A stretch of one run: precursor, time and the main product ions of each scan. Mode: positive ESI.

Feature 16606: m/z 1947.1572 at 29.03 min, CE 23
mz,intensity
176.7309,76
312.2916,70
912.6305,76
990.8729,87
1143.1871,100
1916.2253,86

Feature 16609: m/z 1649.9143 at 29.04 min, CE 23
mz,intensity
152.1613,63
159.9179,65
183.2115,85
239.7685,73
313.3392,72
389.3824,76
411.7174,100
636.9331,73

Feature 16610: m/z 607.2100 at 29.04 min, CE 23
mz,intensity
68.4045,95
71.6256,80
83.5749,89
120.7938,100
228.9512,94
457.2899,87
533.2900,90

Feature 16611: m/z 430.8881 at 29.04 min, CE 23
mz,intensity
57.0698,37
69.9220,40
161.0655,39
208.9126,43
361.0266,100

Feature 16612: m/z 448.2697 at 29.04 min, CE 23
mz,intensity
228.7911,92
257.7375,88
299.6921,100
310.7340,90

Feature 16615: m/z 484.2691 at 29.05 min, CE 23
mz,intensity
76.0368,100
99.9227,88
124.9412,88
135.9102,94
137.9001,79

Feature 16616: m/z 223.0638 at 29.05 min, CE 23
mz,intensity
66.0246,12
91.0577,11
223.0636,100

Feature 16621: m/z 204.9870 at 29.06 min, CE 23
mz,intensity
88.9782,18
204.9872,100

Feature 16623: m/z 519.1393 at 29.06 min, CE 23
mz,intensity
123.8504,55
180.9552,56
290.8899,50
299.0615,100
403.4596,60

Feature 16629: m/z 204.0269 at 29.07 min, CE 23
mz,intensity
88.9781,18
202.0656,30
204.0273,100

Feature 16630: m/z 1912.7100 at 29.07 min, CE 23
mz,intensity
236.1980,78
239.3512,77
281.7465,70
456.3182,69
623.4814,88
1201.6217,69
1242.8148,97
1686.7009,100
1902.6249,80

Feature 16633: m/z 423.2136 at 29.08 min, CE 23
mz,intensity
128.9924,12
135.0969,12
190.1742,11
366.9515,11
423.2139,100

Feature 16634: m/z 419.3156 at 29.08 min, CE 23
mz,intensity
57.9967,85
77.9234,75
80.1151,80
92.9689,84
250.8451,100
287.1176,91

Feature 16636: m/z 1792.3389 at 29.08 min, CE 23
mz,intensity
164.2347,58
189.5830,48
202.0888,100
206.6740,50
220.7906,57
237.8893,50
289.4352,48
1240.1249,93

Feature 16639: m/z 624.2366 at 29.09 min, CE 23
mz,intensity
91.9783,100
94.0743,80
103.8801,89
155.0306,78
169.9104,80
179.0038,80
241.2583,85
349.3829,83

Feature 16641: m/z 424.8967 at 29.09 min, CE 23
mz,intensity
55.9604,80
70.8793,100
99.9571,89
227.2079,90
244.0693,78
417.0640,87

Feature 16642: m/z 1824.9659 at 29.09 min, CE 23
mz,intensity
156.1106,79
249.7998,72
303.8756,78
355.0180,73
457.4583,100
551.7119,74
688.7863,88
749.0384,72
789.3959,84
838.1298,84
1658.5881,90
1717.9622,88

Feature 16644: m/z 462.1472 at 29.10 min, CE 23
mz,intensity
55.0481,75
81.1173,80
81.9410,82
89.0146,75
134.0699,71
235.0381,88
332.3651,100
436.3026,83

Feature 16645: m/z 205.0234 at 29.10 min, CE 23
mz,intensity
88.9782,13
158.9535,10
202.0890,18
205.0231,100

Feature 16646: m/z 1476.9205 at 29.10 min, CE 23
mz,intensity
170.8721,91
371.5561,93
572.6409,100
1087.2601,92

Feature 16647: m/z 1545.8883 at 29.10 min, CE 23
mz,intensity
202.0658,100
322.3728,57
713.1083,56
1005.9467,57
1094.9382,58
1411.2764,73

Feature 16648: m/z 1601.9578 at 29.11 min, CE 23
mz,intensity
191.0157,76
227.3006,74
266.1403,82
398.0957,79
982.9353,100
1477.9426,93
1521.2684,77

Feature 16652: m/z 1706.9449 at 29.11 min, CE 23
mz,intensity
170.1718,79
224.2160,93
391.8098,85
405.1367,83
419.6674,82
728.9373,90
1015.4400,100

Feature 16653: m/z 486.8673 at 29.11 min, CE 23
mz,intensity
62.9357,79
87.1081,100
92.3894,87
106.1760,78
110.2513,80
141.7913,90
184.6085,88
431.5583,80

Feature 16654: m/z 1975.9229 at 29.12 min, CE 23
mz,intensity
246.3244,70
251.8566,84
302.2904,91
374.9633,79
419.1151,85
487.4156,84
1017.0099,82
1246.6125,100

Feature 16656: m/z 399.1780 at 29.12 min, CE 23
mz,intensity
79.0618,2
87.0495,3
89.9084,3
188.8696,3
274.7774,3
294.1430,3
399.1778,100

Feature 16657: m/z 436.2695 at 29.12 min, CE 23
mz,intensity
50.2248,91
51.5133,83
54.8587,75
56.8291,69
72.5972,80
100.9952,72
140.7303,84
147.2982,81
196.4137,100
255.4959,80

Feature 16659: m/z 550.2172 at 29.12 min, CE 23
mz,intensity
93.0216,55
130.9653,48
136.8449,52
161.8360,48
202.0889,100
272.8918,55
460.6823,61

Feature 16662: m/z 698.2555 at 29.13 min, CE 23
mz,intensity
221.0846,75
228.0883,57
239.0957,66
280.7175,62
295.1034,100
314.7580,54
355.6559,55
369.1210,72
600.8680,56
639.0243,61
689.6249,67

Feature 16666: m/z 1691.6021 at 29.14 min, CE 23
mz,intensity
153.2822,96
220.2894,91
233.4612,82
339.9636,95
602.3273,85
987.0281,100
994.4501,100
1632.9208,98

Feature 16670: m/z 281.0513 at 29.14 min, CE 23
mz,intensity
67.0028,44
88.0360,38
105.8970,44
192.9644,44
281.0518,100

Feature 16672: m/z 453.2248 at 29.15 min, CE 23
mz,intensity
60.9994,35
108.8673,44
137.9156,32
202.0890,71
237.7359,37
254.0416,36
453.2258,100

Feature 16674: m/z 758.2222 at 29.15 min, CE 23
mz,intensity
81.0934,4
149.0452,12
167.0558,9
191.1302,5
202.0889,7
221.0849,14
225.0426,5
239.0950,18
281.0508,25
295.1030,8
299.0618,100
341.0178,6
355.0691,34
359.0279,34
415.0370,42
429.0884,59
503.1080,47
758.2250,9

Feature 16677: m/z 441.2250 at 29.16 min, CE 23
mz,intensity
51.0638,4
57.9403,5
168.9300,4
390.2318,4
441.2245,100

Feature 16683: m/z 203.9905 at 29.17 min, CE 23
mz,intensity
91.0509,15
103.9479,16
146.8537,16
203.9907,100

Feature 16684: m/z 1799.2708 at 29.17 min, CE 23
mz,intensity
201.0710,70
202.0890,100
220.5992,58
246.5126,60
304.5469,58
318.7347,65
387.7661,62
488.9839,69
560.3979,71
785.4921,67

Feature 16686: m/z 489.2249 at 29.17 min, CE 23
mz,intensity
64.9833,6
163.1150,7
202.0658,10
202.0889,14
279.8618,7
379.6855,6
418.9969,7
489.2251,100

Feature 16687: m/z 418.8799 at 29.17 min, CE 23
mz,intensity
55.9313,68
65.0456,56
65.8839,68
90.9766,69
147.9164,62
202.0889,100
213.2093,62
359.1242,60

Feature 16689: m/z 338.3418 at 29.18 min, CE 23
mz,intensity
67.0029,24
279.9298,26
280.2550,30
285.2470,33
303.2019,29
338.3426,100

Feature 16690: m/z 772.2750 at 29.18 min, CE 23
mz,intensity
80.9479,82
183.0495,69
202.0888,100
429.4673,63

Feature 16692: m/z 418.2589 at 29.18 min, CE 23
mz,intensity
50.9532,49
75.0909,52
122.9728,50
125.0443,56
149.0359,48
198.8066,51
202.0889,100
208.9807,51
241.1484,52
252.8392,73

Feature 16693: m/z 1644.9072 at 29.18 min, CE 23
mz,intensity
199.4015,76
265.9792,93
270.7795,78
325.0855,100
649.7202,100

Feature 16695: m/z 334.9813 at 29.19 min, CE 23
mz,intensity
93.6992,54
101.4186,60
145.5345,61
203.3364,59
205.0234,100
235.5070,53
239.4932,58

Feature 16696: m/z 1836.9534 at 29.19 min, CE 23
mz,intensity
202.0888,100
395.1251,84
743.5818,90
875.4242,78
1435.5522,85

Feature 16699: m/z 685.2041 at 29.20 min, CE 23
mz,intensity
88.9784,19
117.0810,17
132.0656,21
221.0855,23
266.0362,18
355.0698,32
356.0700,23
357.0674,25
360.0297,30
362.0272,23
372.1294,18
429.0874,46
430.0889,71
431.0880,63
432.0880,100

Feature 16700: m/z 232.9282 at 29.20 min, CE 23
mz,intensity
107.8517,94
126.1592,93
222.7959,100

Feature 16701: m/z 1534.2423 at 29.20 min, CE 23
mz,intensity
167.2942,75
182.6724,70
197.7002,84
208.4417,78
255.4703,84
448.9521,78
672.1531,100
696.0190,77
758.8821,74
1030.5237,94
1503.5636,84

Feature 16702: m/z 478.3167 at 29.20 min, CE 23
mz,intensity
139.8960,49
202.0658,100
204.1967,64
459.0526,59
473.3358,54

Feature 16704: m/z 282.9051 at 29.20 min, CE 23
mz,intensity
66.9523,80
70.0845,97
124.0340,78
212.2372,100

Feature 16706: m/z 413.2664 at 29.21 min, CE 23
mz,intensity
51.4148,16
65.4096,15
66.7341,15
70.2330,16
82.3071,17
87.6235,15
121.5692,18
139.5450,18
200.1396,20
336.5414,17
413.2669,100

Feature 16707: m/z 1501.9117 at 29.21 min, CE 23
mz,intensity
202.0656,100
350.9435,49
374.7199,55
383.0659,56
420.4261,57
430.7908,54
803.4498,65
988.2363,57

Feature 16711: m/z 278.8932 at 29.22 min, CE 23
mz,intensity
65.0861,52
202.0656,100

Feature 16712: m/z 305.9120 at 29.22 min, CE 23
mz,intensity
61.3037,91
90.4966,76
98.7707,88
107.0095,79
107.4906,79
190.3912,75
218.7134,100
230.9332,74
256.8830,73

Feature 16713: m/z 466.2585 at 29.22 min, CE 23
mz,intensity
51.2832,80
52.5551,76
56.4318,77
90.6531,86
95.5190,93
98.8784,100
100.5499,80
154.8997,81

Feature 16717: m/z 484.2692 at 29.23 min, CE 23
mz,intensity
79.9246,67
89.0057,80
247.2104,78
263.9539,62
289.7840,66
365.3076,69
430.7676,66
462.4092,67
481.7802,70
484.2755,100

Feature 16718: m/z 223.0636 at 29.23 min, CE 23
mz,intensity
77.9668,16
127.1587,17
212.9272,17
223.0639,100

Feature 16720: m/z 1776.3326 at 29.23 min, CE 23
mz,intensity
150.3431,92
161.9191,92
246.8852,100
278.2662,80
343.6396,81

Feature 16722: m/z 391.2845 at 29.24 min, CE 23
mz,intensity
61.8951,70
75.0552,80
118.9601,74
140.8806,68
223.1765,73
223.9697,100
351.4170,82

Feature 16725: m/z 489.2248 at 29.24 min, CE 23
mz,intensity
58.9578,75
79.0597,70
89.0724,82
105.0916,71
115.9970,100
199.8605,78
258.2896,90

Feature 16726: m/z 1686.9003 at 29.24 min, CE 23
mz,intensity
197.0691,75
228.2801,76
268.9457,78
285.8564,82
872.2308,80
1338.5674,100

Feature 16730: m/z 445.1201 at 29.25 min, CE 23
mz,intensity
76.0194,83
82.1166,93
87.0408,82
100.9628,80
112.8764,85
130.1004,100
171.8392,96
181.8980,89
442.3258,90

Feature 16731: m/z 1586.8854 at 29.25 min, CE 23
mz,intensity
202.0889,100
274.9875,58
295.5674,60
300.0317,47
310.4141,53
522.3032,51
631.3933,51
1042.4203,72
1081.6703,57
1397.0199,67

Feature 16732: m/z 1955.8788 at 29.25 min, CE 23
mz,intensity
208.6053,96
248.1253,85
249.4185,85
262.1742,93
378.4334,100
667.9777,97
976.5708,91

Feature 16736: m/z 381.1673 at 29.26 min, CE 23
mz,intensity
71.9135,6
103.9654,6
110.1462,5
122.0133,5
217.9344,6
283.7150,6
381.1676,100

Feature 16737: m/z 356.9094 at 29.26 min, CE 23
mz,intensity
55.5646,93
56.7188,91
87.4257,84
103.2318,89
154.6509,95
284.5742,100
287.6461,81
305.5766,85

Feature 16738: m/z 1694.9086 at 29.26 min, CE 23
mz,intensity
175.1198,59
195.8608,60
202.0887,100
283.5224,68

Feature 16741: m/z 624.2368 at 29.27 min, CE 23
mz,intensity
106.9759,55
235.0799,54
295.1034,100
582.7120,55

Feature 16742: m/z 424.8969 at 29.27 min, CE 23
mz,intensity
75.0342,93
106.8625,79
108.9895,78
140.1669,90
155.8647,93
162.0733,100
331.0774,94
398.7433,84

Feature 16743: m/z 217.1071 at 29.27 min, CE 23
mz,intensity
109.8991,18
155.0703,31
202.0657,36
217.1083,100

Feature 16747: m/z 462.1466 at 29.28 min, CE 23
mz,intensity
61.3286,74
84.3140,66
93.0417,74
133.6381,83
136.3065,75
148.7273,81
150.5494,81
181.7434,85
240.6070,73
261.5120,71
353.2066,100

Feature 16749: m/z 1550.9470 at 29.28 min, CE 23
mz,intensity
168.4642,91
242.8822,89
389.0810,89
992.3075,87
1045.9254,88
1264.6306,100

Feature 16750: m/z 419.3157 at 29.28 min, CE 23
mz,intensity
55.6216,79
58.7456,81
62.4554,100
63.5747,79
261.3752,86
392.4305,90

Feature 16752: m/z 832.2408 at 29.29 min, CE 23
mz,intensity
107.9669,13
221.0855,9
239.0950,21
281.0511,11
299.0616,42
355.0701,100
359.0295,15
429.0889,17
503.1077,12
557.2996,9

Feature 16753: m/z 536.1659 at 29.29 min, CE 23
mz,intensity
64.9430,20
66.8885,20
68.0751,24
202.0656,47
281.0512,39
299.0625,100
415.0370,43
503.1068,38

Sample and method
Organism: Homo sapiens
Mass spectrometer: Thermo Orbitrap Exploris 240
Time: 72 hours post infection
Strain: HFF-hTERT fibroblasts
Material: cultured fibroblast cells
Treatment: mock infection
Sample: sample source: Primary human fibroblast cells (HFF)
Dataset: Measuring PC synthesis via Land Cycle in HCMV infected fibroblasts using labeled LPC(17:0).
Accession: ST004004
